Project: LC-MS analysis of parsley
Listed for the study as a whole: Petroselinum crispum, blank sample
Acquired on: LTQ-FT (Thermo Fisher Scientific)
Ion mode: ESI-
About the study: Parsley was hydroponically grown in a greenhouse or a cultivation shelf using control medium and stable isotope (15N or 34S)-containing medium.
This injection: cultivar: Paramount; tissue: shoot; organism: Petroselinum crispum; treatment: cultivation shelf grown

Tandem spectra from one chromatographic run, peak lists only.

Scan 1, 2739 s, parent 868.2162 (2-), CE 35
563.3193 51
691.3808 37
705.2239 31
735.7917 52
781.4878 35
791.6492 37
796.0325 29
805.4657 33
849.5383 100
1171.5503 48

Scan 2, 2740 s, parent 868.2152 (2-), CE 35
563.7954 68
655.8399 40
690.2392 44
705.1113 41
707.5262 56
709.3229 63
781.2017 47
823.5902 48
838.2646 78
849.5210 100

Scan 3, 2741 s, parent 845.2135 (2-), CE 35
508.5933 2
563.2341 100
564.3260 78
565.3646 27
670.6927 2
786.7042 1
828.6091 10
1126.8276 23
1127.8712 58
1128.9419 62

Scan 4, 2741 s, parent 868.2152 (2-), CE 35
563.3619 29
564.1699 100
615.5700 10
635.0792 10
645.5361 16
687.2866 10
697.4456 12
778.4672 21
824.3871 37
850.6762 17

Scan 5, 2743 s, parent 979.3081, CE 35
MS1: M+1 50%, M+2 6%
447.2850 10
528.7867 7
563.1864 100
801.4547 10
802.5721 22
803.6151 9
816.6382 6
916.3875 6
960.1993 12
961.4541 17

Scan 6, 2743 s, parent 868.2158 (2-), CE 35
563.2372 100
564.4642 28
691.3447 27
705.4328 20
738.0305 33
781.3731 22
823.0947 28
823.7049 25
836.5000 22
849.4385 43

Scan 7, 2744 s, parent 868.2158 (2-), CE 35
563.3149 68
564.2695 76
565.1974 46
782.3476 24
808.5619 21
824.3480 100
836.3576 27
837.0160 20
849.4895 18
1173.2938 25

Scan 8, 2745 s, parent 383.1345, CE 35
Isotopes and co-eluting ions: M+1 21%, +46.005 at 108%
164.0462 42
179.0493 100
221.0737 1
323.1721 1
337.1619 1

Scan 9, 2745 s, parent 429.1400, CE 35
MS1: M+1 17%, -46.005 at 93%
160.9052 9
205.0971 3
229.2014 2
233.2453 4
297.1136 30
349.3902 2
367.2383 3
369.2935 8
383.0961 100
411.1023 3

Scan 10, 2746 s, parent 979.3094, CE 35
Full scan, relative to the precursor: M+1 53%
447.2302 11
563.3140 100
687.6760 6
801.3162 22
802.5787 40
803.5734 10
935.2233 8
959.5564 5
960.5674 9
961.4870 8

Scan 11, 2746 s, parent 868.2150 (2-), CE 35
415.3861 18
563.2338 79
564.2314 100
654.5903 35
693.4818 21
707.4320 40
735.2704 20
824.3189 95
850.3714 36
1172.3728 27

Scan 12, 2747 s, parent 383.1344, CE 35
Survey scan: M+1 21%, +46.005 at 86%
163.1802 2
164.0085 38
179.0266 100
220.9931 1
